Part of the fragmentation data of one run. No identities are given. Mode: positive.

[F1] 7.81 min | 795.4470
133.080, 72; 145.099, 63; 147.117, 66; 173.983, 72; 183.100, 72; 233.069, 88; 302.093, 72; 337.094, 100; 338.104, 78; 401.206, 63; 469.242, 66; 473.257, 72; 578.240, 72; 601.318, 78; 605.373, 63; 731.287, 66; 775.605, 63; 792.534, 66

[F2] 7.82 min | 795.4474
112.055, 48; 124.046, 41; 201.120, 45; 255.130, 43; 293.206, 41; 337.105, 61; 365.131, 100; 367.144, 41; 465.378, 39; 495.307, 45; 504.656, 43; 563.342, 54; 577.291, 50; 657.121, 50; 667.903, 41; 669.344, 59; 748.363, 45; 793.524, 43

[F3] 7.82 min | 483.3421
97.102, 43; 112.083, 51; 197.245, 53; 227.127, 100; 239.155, 79; 259.202, 45; 292.032, 47; 304.933, 43; 313.269, 53; 337.105, 74; 338.152, 60; 435.363, 68; 436.366, 45; 444.114, 47; 445.838, 40; 467.345, 43; 469.346, 40; 481.375, 49

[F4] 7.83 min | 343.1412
105.032, 21; 106.036, 11; 133.103, 6; 162.841, 5; 163.074, 100; 164.075, 13; 185.145, 6; 240.226, 6; 265.257, 6; 288.141, 6; 314.160, 5; 341.303, 6

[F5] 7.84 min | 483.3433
107.085, 45; 112.084, 46; 125.093, 82; 141.110, 56; 171.099, 79; 189.108, 38; 227.127, 100; 228.128, 41; 239.149, 94; 239.233, 46; 240.244, 32; 249.135, 33; 271.255, 32; 435.366, 73; 436.370, 41; 445.372, 40; 480.380, 47; 481.387, 48

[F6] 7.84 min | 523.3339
177.114, 10; 227.059, 10; 227.132, 9; 246.145, 12; 251.041, 11; 264.109, 13; 265.018, 11; 282.125, 20; 303.189, 10; 320.920, 11; 351.296, 10; 481.844, 12; 498.502, 20; 505.384, 10; 509.334, 10; 509.397, 10; 520.291, 10; 521.210, 100

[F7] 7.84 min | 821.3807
105.032, 40; 111.046, 31; 165.092, 21; 177.089, 76; 201.109, 32; 270.984, 21; 345.119, 32; 365.129, 30; 469.925, 28; 481.296, 21; 527.230, 25; 578.297, 27; 599.280, 79; 601.292, 26; 617.290, 100; 618.293, 40; 681.267, 36; 819.559, 27

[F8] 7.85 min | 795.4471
107.081, 54; 115.078, 58; 116.082, 54; 133.082, 44; 177.090, 88; 201.107, 46; 277.069, 50; 297.233, 48; 338.106, 48; 401.433, 56; 404.190, 48; 457.274, 46; 509.299, 100; 577.298, 69; 578.398, 50; 709.411, 63; 745.515, 50; 793.485, 56

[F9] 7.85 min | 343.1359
105.033, 30; 106.034, 6; 143.951, 7; 151.108, 7; 163.074, 100; 164.076, 13; 166.084, 7; 221.110, 7; 320.984, 7; 341.270, 5

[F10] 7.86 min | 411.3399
95.048, 63; 112.048, 55; 138.089, 61; 143.087, 63; 145.101, 55; 147.115, 53; 155.059, 55; 177.090, 100; 252.046, 55; 264.872, 66; 273.018, 53; 274.171, 53; 285.075, 58; 286.803, 61; 335.321, 58; 367.148, 53; 394.378, 53; 409.275, 58

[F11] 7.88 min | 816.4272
105.033, 23; 111.042, 15; 177.090, 33; 178.097, 10; 183.101, 13; 365.127, 10; 377.195, 21; 378.198, 8; 405.239, 14; 471.262, 8; 577.298, 100; 578.301, 38; 579.307, 20; 599.286, 15; 617.295, 22; 799.436, 47; 800.444, 32; 801.456, 9

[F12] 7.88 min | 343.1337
105.032, 44; 106.037, 12; 163.074, 100; 164.075, 19; 165.075, 10; 217.111, 5; 259.874, 5; 289.179, 4; 295.026, 4; 303.137, 5; 309.207, 5; 325.291, 5; 327.077, 7; 335.700, 4

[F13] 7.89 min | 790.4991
111.041, 93; 197.116, 53; 201.113, 50; 337.093, 39; 341.264, 38; 365.136, 41; 449.321, 59; 450.330, 38; 541.359, 62; 559.371, 38; 563.368, 35; 629.354, 76; 709.396, 35; 755.493, 42; 756.486, 38; 773.502, 100; 774.509, 46; 775.511, 58

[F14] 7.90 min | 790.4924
101.057, 37; 109.026, 37; 111.045, 72; 129.055, 62; 163.148, 37; 193.021, 34; 215.129, 42; 327.254, 62; 337.109, 62; 341.266, 86; 365.134, 49; 449.327, 56; 541.372, 92; 560.400, 38; 755.490, 62; 756.491, 42; 773.497, 100; 774.509, 66

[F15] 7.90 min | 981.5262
181.096, 67; 200.857, 63; 217.119, 63; 234.148, 67; 300.171, 77; 333.158, 73; 369.250, 63; 441.204, 77; 457.330, 73; 482.270, 70; 565.418, 70; 583.276, 67; 710.420, 77; 713.693, 67; 909.538, 100; 944.605, 83; 978.613, 93; 979.559, 73

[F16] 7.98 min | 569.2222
105.032, 14; 111.040, 11; 142.054, 8; 177.089, 100; 178.092, 22; 201.118, 17; 328.183, 9; 361.098, 9; 367.112, 10; 377.199, 31; 379.099, 9; 439.155, 8; 440.165, 10; 485.290, 8; 500.252, 8; 528.989, 8; 545.224, 9; 561.199, 17

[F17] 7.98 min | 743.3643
105.031, 57; 111.045, 100; 112.046, 70; 115.121, 65; 133.080, 70; 135.117, 62; 177.091, 68; 199.164, 84; 200.168, 65; 233.172, 92; 281.145, 70; 315.084, 62; 339.209, 57; 357.273, 76; 405.315, 57; 413.052, 62; 652.979, 59; 713.454, 62

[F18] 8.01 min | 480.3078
105.032, 14; 106.037, 2; 111.042, 3; 123.041, 4; 131.053, 2; 133.083, 4; 138.099, 2; 141.119, 2; 141.161, 2; 177.089, 100; 178.093, 11; 239.139, 2; 269.207, 5; 341.266, 9; 342.278, 5; 438.301, 2; 463.297, 2; 463.400, 8

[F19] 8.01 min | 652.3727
105.034, 5; 111.044, 5; 129.051, 3; 139.143, 3; 177.089, 28; 178.091, 5; 191.095, 4; 233.154, 3; 313.233, 12; 314.239, 3; 329.168, 3; 331.104, 3; 337.102, 100; 338.105, 23; 365.140, 4; 367.167, 4; 377.194, 10; 378.197, 7

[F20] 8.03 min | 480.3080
105.032, 20; 106.035, 8; 123.042, 6; 129.053, 7; 141.112, 4; 177.089, 100; 178.092, 20; 179.097, 3; 269.210, 9; 270.211, 2; 341.265, 14; 342.273, 6; 343.284, 2; 463.300, 7; 463.404, 5; 464.313, 4; 464.399, 3; 465.387, 3

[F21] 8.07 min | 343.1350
105.032, 29; 163.074, 100; 164.076, 18; 175.107, 5; 188.064, 6; 224.749, 5; 253.153, 7; 291.268, 6; 327.072, 5; 340.385, 4

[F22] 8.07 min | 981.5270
123.038, 49; 123.116, 51; 130.053, 49; 147.059, 51; 201.104, 59; 261.116, 54; 277.109, 64; 289.141, 49; 313.171, 49; 341.273, 51; 365.142, 92; 441.211, 49; 509.305, 69; 648.734, 51; 708.292, 72; 709.408, 100; 711.443, 51; 978.625, 51

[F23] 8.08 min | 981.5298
99.077, 34; 111.042, 37; 135.115, 37; 147.115, 36; 183.097, 34; 201.104, 83; 341.266, 73; 355.276, 39; 401.205, 41; 441.210, 64; 563.350, 54; 641.305, 100; 642.334, 61; 695.363, 80; 709.418, 36; 710.423, 71; 763.461, 98; 978.847, 39

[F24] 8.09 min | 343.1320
105.032, 56; 106.035, 17; 109.074, 8; 147.079, 9; 151.042, 7; 163.073, 100; 164.071, 5; 275.196, 9; 291.183, 7; 327.064, 7

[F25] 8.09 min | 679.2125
108.092, 3; 133.061, 2; 144.082, 2; 149.053, 2; 155.121, 2; 163.082, 3; 177.089, 2; 337.102, 52; 338.105, 11; 348.934, 2; 365.133, 100; 365.272, 2; 366.134, 27; 367.141, 4; 436.335, 3; 640.475, 2; 675.442, 2; 677.424, 2

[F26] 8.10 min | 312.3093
105.031, 23; 147.100, 12; 149.057, 100; 163.075, 12; 176.143, 14; 209.120, 12; 220.035, 12; 233.127, 13; 287.022, 11; 295.223, 12; 310.117, 12; 310.279, 11

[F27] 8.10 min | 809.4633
101.092, 45; 175.110, 61; 337.106, 100; 365.130, 59; 383.173, 45; 421.765, 50; 431.246, 45; 462.202, 48; 472.738, 45; 473.279, 45; 509.308, 68; 562.326, 57; 645.416, 48; 671.325, 55; 723.442, 50; 725.429, 48; 806.504, 73; 807.500, 52

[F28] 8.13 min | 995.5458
101.060, 74; 111.043, 71; 184.107, 74; 269.180, 63; 337.099, 100; 469.239, 63; 495.227, 63; 495.294, 91; 563.357, 66; 583.268, 63; 655.354, 63; 723.378, 71; 724.419, 69; 763.464, 69; 777.391, 80; 812.365, 66; 869.453, 80; 990.652, 66

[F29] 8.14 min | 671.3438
105.030, 61; 109.101, 79; 132.988, 55; 149.062, 74; 163.073, 84; 177.090, 100; 179.100, 61; 185.895, 61; 249.215, 55; 277.185, 58; 311.193, 61; 383.207, 97; 401.207, 82; 427.225, 66; 465.384, 61; 535.304, 55; 541.689, 55; 639.437, 76

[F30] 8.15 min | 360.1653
105.031, 35; 106.036, 5; 149.021, 2; 163.074, 100; 164.077, 15; 165.071, 2; 183.148, 2; 223.095, 3; 262.873, 3; 303.189, 2; 321.308, 3; 340.074, 3

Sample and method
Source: Homo sapiens
Instrument: maXis
Preparation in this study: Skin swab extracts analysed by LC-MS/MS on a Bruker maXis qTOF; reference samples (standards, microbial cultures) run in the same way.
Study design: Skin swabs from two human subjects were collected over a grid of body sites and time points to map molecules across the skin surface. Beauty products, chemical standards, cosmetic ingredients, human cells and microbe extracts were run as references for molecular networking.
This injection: material: skin swab
Dataset: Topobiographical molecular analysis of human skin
